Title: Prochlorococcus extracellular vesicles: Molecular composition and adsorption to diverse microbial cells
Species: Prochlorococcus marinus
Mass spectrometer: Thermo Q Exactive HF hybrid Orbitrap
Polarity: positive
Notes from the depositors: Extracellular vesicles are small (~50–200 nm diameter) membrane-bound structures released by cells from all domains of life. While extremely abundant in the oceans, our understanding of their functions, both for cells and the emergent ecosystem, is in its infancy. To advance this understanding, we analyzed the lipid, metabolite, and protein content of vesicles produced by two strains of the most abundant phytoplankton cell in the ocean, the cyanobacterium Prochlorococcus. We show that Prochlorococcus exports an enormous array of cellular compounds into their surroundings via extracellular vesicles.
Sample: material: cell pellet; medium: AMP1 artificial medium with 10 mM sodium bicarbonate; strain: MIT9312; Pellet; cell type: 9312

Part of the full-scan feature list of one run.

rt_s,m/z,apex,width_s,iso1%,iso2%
1373,823.294,6.0e5,13,132,-
1373,854.796,5.8e5,6,-,-
1373,532.870,5.1e5,28,-,-
1373,315.937,3.6e5,15,-,-
1373,224.025,3.3e5,8,-,-
1373,598.816,3.2e5,13,-,-
1373,712.258,3.0e5,13,135,-
1373,784.817,2.8e5,11,-,-
1373,356.900,2.6e5,6,-,-
1373,762.834,2.5e5,6,-,-
1373,887.767,2.4e5,6,-,-
1373,836.259,2.4e5,9,-,-
1374,838.229,4.3e5,5,-,-
1374,770.813,3.7e5,9,-,-
1374,360.923,3.6e5,16,-,-
1374,886.803,3.2e5,9,-,-
1374,213.939,2.4e5,25,-,-
1375,356.913,5.3e5,31,-,-
1375,879.721,4.7e5,6,-,-
1375,682.798,3.3e5,8,-,-
1375,422.871,3.2e5,12,-,-
1375,130.969,2.7e5,10,-,-
1375,878.250,2.6e5,4,-,-
1375,686.330,2.5e5,11,-,-
1375,460.859,2.3e5,20,-,-
1375,210.976,1.2e5,5,-,-
1375,426.906,1.2e5,6,-,-
1375,814.777,1.2e5,4,-,-
1376,488.869,6.9e5,29,-,-
1376,765.742,6.8e5,24,-,-
1376,866.724,6.0e5,27,-,-
1376,209.942,4.1e5,27,-,-
1376,129.332,3.7e5,11,-,-
1376,865.785,3.5e5,17,-,-
1376,869.230,2.7e5,6,-,-
1376,824.802,2.3e5,12,-,-
1376,292.920,2.2e5,7,-,-
1376,677.778,1.2e5,5,-,-
1376,163.133,1.0e5,8,-,-
1377,726.762,4.8e5,23,-,-
1377,250.949,4.1e5,10,-,-
1377,678.852,4.0e5,12,-,-
1377,128.576,3.8e5,12,-,-
1377,316.907,3.4e5,4,-,-
1377,422.885,3.2e5,26,-,-
1377,355.899,2.7e5,18,-,-
1377,748.331,2.5e5,5,-,-
1378,845.716,4.4e5,6,-,-
1378,214.939,3.8e5,18,-,-
1378,122.547,3.6e5,14,-,-
1378,128.877,1.0e5,5,-,-
1379,856.706,3.4e5,5,-,-
1379,276.940,2.8e5,13,-,-
1379,808.798,6.4e5,8,-,-
1379,819.790,5.0e5,7,-,-
1379,735.807,4.5e5,6,-,-
1379,892.781,4.2e5,9,-,-
1379,746.799,3.7e5,4,-,-
1379,872.771,3.7e5,5,-,-
1379,812.741,2.9e5,9,-,-
1379,719.744,2.7e5,6,-,-
1379,666.762,2.3e5,4,-,-
1380,850.789,6.5e5,8,-,-
1380,861.780,6.1e5,7,-,-
1380,766.808,5.0e5,4,-,-
1380,777.799,4.9e5,5,-,-
1380,788.791,4.7e5,4,-,-
1380,834.725,4.5e5,4,-,-
1380,852.762,3.8e5,3,-,-
1380,724.816,3.7e5,5,-,-
1380,841.771,3.7e5,4,-,-
1380,830.780,3.5e5,5,-,-
1380,757.788,3.4e5,6,-,-
1380,797.807,3.0e5,6,-,-
1380,799.781,2.5e5,6,-,-
1380,790.761,2.4e5,7,-,-
1380,821.763,2.0e5,5,-,-
1381,842.713,6.2e5,8,-,-
1381,878.787,5.3e5,9,-,-
1381,228.934,4.3e5,16,-,-
1381,881.790,2.8e5,4,-,-
1382,758.731,7.1e5,8,-,-
1382,776.768,6.0e5,7,-,-
1382,860.748,4.1e5,7,-,-
1382,858.777,4.1e5,6,-,-
1382,692.747,3.5e5,7,-,-
1382,869.767,2.9e5,4,-,-
1382,570.784,2.8e5,7,-,-
1382,803.726,2.7e5,11,-,-
1382,785.785,2.4e5,4,-,-
1383,160.965,5.4e5,26,-,-
1383,827.776,2.6e5,4,-,-
1383,610.775,2.1e5,4,-,-
1384,370.869,7.1e5,9,-,-
1384,752.724,6.2e5,6,-,-
1384,586.782,4.6e5,9,-,-
1384,442.839,3.1e5,7,-,-
1384,588.821,2.4e5,6,-,-
1384,454.840,1.7e5,15,-,-
1385,810.777,6.6e5,10,-,-
1385,520.811,6.3e5,9,-,-
1385,730.745,6.2e5,8,-,-
1385,796.687,6.0e5,6,-,-
1385,374.867,5.5e5,8,-,-
1385,252.908,5.2e5,12,-,-
1385,854.741,5.2e5,6,-,-
1385,250.051,4.7e5,18,-,-
1385,424.844,4.6e5,6,-,-
1385,836.707,4.5e5,7,-,-
1385,730.709,4.4e5,6,-,-
1385,774.705,4.4e5,7,-,-
1385,792.740,4.2e5,9,-,-
1385,520.786,3.9e5,7,-,-
1385,814.722,3.8e5,7,-,-
1385,858.687,3.6e5,6,-,-
1385,270.900,3.5e5,9,-,-
1385,650.821,3.4e5,8,-,-
1385,388.867,3.2e5,8,-,-
1385,530.809,3.0e5,4,-,-
1385,728.796,2.7e5,6,-,-
1385,560.802,2.6e5,4,-,-
1385,750.778,2.6e5,9,-,-
1385,332.875,2.6e5,7,-,-
1385,688.776,2.6e5,6,-,-
1385,569.788,2.4e5,7,-,-
1385,482.816,2.3e5,6,-,-
1385,121.973,1.8e5,28,-,-
1386,706.697,6.2e5,7,-,-
1386,848.734,6.2e5,7,-,-
1386,226.911,5.3e5,10,-,-
1386,310.880,5.1e5,15,-,-
1386,812.661,4.1e5,6,-,-
1386,480.793,3.7e5,8,-,-
1386,187.945,3.5e5,27,-,-
1386,746.685,2.8e5,7,-,-
1386,790.674,2.7e5,6,-,-
1386,376.852,2.5e5,13,-,-
1386,218.896,2.3e5,7,-,-
1386,852.677,2.3e5,5,-,-
1386,708.721,2.3e5,8,-,-
1386,604.794,1.9e5,6,-,-
1387,662.734,5.9e5,7,-,-
1387,786.733,5.1e5,9,-,-
1387,684.712,4.5e5,7,-,-
1387,640.725,4.5e5,7,-,-
1387,578.749,4.2e5,7,-,-
1387,602.757,4.1e5,10,-,-
1387,666.795,4.0e5,8,-,-
1387,768.697,3.4e5,7,-,-
1387,498.830,3.4e5,8,-,-
1387,746.718,3.3e5,8,-,-
1387,536.760,3.1e5,6,-,-
1387,644.812,2.8e5,9,-,-
1387,230.908,2.2e5,10,-,-
1387,163.996,1.4e5,26,-,-
1388,618.769,7.1e5,9,-,-
1388,352.845,5.8e5,12,-,-
1388,724.732,4.9e5,7,-,-
1388,348.875,4.9e5,16,-,-
1388,640.750,4.4e5,9,-,-
1388,468.790,4.1e5,10,-,-
1388,362.824,4.1e5,10,-,-
1388,496.767,3.4e5,9,-,-
1388,722.670,3.3e5,9,-,-
1388,826.754,3.3e5,7,-,-
1388,678.708,2.8e5,7,-,-
1388,440.824,2.5e5,8,-,-
1388,602.731,2.3e5,8,-,-
1388,744.768,2.0e5,7,-,-
1388,656.698,2.0e5,5,-,-
1388,620.767,1.9e5,5,-,-
1388,724.695,1.7e5,6,-,-
1389,556.769,5.4e5,8,-,-
1389,616.706,5.1e5,9,-,-
1389,334.853,4.7e5,9,-,-
1389,536.785,3.9e5,9,-,-
1389,598.785,3.9e5,9,-,-
1389,682.769,3.2e5,9,-,-
1389,594.722,3.1e5,6,-,-
1389,802.707,3.0e5,9,-,-
1389,864.708,3.0e5,8,-,-
1389,162.906,2.9e5,13,-,-
1389,163.098,2.6e5,117,-,-
1389,268.881,2.4e5,10,-,-
1389,476.847,2.3e5,9,-,-
1389,766.751,2.3e5,9,-,-
1389,142.098,2.1e5,112,-,-
1389,474.787,1.9e5,11,-,-
1389,404.841,1.8e5,11,-,-
1389,762.689,1.7e5,6,-,-
1389,432.819,1.6e5,10,-,-
1389,552.733,1.6e5,5,-,-
1389,224.025,1.5e5,10,-,-
1389,550.735,5.6e5,9,-,-
1389,430.795,5.3e5,10,-,-
1389,244.908,4.9e5,18,-,-
1389,758.744,4.5e5,7,-,-
1389,718.725,4.5e5,9,-,-
1389,488.761,3.8e5,8,-,-
1389,634.742,3.6e5,9,-,-
